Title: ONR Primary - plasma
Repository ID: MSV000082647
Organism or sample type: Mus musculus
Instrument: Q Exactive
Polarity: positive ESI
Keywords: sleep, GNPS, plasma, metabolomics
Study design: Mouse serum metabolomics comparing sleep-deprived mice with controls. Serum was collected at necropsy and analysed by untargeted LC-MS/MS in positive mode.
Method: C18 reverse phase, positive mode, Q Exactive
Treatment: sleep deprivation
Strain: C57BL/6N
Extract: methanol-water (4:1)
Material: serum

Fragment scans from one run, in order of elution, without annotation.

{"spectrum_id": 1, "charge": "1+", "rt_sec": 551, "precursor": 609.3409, "mzs": [609.3381, 528.1201, 133.1625, 109.1016, 95.0855, 59.0496], "intensities": [1000, 54, 52, 64, 107, 115]}

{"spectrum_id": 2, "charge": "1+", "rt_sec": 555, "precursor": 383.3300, "mzs": [383.3339, 341.3629, 336.8959, 238.8118, 160.8407, 123.1165, 111.1168, 109.1014, 95.0854, 83.0853, 81.0699, 80.9482, 71.0859, 69.0701, 67.0578, 57.0705, 55.0548], "intensities": [1000, 85, 136, 68, 61, 73, 91, 106, 132, 107, 237, 66, 105, 96, 70, 92, 62]}

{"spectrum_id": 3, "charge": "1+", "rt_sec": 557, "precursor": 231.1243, "mzs": [231.1213, 212.1303, 190.0968, 189.1133, 150.0657, 149.0815, 149.0712, 148.0861], "intensities": [1000, 58, 239, 280, 70, 89, 93, 384]}

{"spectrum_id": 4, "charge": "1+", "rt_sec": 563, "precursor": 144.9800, "mzs": [144.9821, 121.9661, 103.9556, 62.9295], "intensities": [144, 1000, 250, 230]}

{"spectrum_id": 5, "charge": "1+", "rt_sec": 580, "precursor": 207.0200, "mzs": [207.0175, 184.0015, 165.9909, 156.9906, 133.9746, 116.9725, 115.9641], "intensities": [54, 88, 66, 209, 207, 48, 1000]}

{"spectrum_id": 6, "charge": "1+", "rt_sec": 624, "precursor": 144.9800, "mzs": [144.9821, 121.9662, 103.9556, 62.9295], "intensities": [150, 1000, 250, 245]}

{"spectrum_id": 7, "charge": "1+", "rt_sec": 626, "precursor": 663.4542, "mzs": [607.3804, 551.3292, 496.2708, 495.2666, 439.2020, 383.1409, 327.0771, 132.8672, 71.0046, 59.0495, 57.0703], "intensities": [99, 373, 102, 1000, 476, 331, 242, 59, 51, 78, 105]}

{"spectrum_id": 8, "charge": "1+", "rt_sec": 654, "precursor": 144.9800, "mzs": [144.9821, 131.9617, 121.9661, 103.9555, 62.9295], "intensities": [150, 41, 1000, 281, 245]}

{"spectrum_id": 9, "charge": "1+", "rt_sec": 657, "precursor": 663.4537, "mzs": [607.3919, 591.0096, 551.3277, 496.2705, 495.2654, 440.2086, 439.2041, 383.1400, 327.0780, 115.9635, 62.0151, 57.0703], "intensities": [358, 62, 480, 83, 1000, 111, 742, 456, 307, 60, 51, 403]}

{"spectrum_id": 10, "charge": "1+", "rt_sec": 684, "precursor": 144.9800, "mzs": [144.9821, 121.9661, 103.9555, 62.9295], "intensities": [153, 1000, 200, 209]}

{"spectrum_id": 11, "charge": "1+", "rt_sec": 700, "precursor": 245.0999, "mzs": [245.0993, 222.9745, 203.9712, 198.9658, 180.9549, 162.9448, 157.9777, 137.0441, 134.9623, 120.0248, 118.9676, 116.9518, 101.0169, 72.9822, 59.9307], "intensities": [1000, 46, 451, 48, 860, 66, 48, 38, 178, 40, 55, 692, 38, 46, 58]}

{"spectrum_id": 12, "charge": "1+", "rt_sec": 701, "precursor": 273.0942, "mzs": [273.0936, 232.0685, 231.1233, 214.0963, 173.0321, 148.0865, 147.0649, 126.0667, 50.0717], "intensities": [1000, 616, 208, 60, 115, 79, 93, 65, 44]}

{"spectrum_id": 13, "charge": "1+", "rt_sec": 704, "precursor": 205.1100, "mzs": [205.1064, 164.0928, 164.0809, 163.0977, 154.9902, 131.9742, 123.0553, 113.9637, 72.9382], "intensities": [229, 43, 92, 224, 293, 290, 47, 1000, 78]}

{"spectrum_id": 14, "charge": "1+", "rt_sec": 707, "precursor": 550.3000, "mzs": [226.9513, 218.9205, 158.9642, 90.9767, 82.9452, 64.9778], "intensities": [464, 62, 626, 1000, 57, 46]}

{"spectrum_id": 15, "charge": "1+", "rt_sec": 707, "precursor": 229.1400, "mzs": [229.1439, 211.1259, 207.0558, 207.0383, 207.0193, 207.0015, 206.0610, 206.0410, 206.0185, 205.0401, 205.0221, 202.0221, 189.0083, 188.0065, 179.0065, 164.9910, 147.9830, 144.9825, 123.0920, 121.9659, 90.9766, 64.9276], "intensities": [196, 250, 101, 613, 894, 439, 49, 148, 1000, 246, 91, 96, 122, 117, 483, 513, 77, 50, 94, 138, 70, 71]}
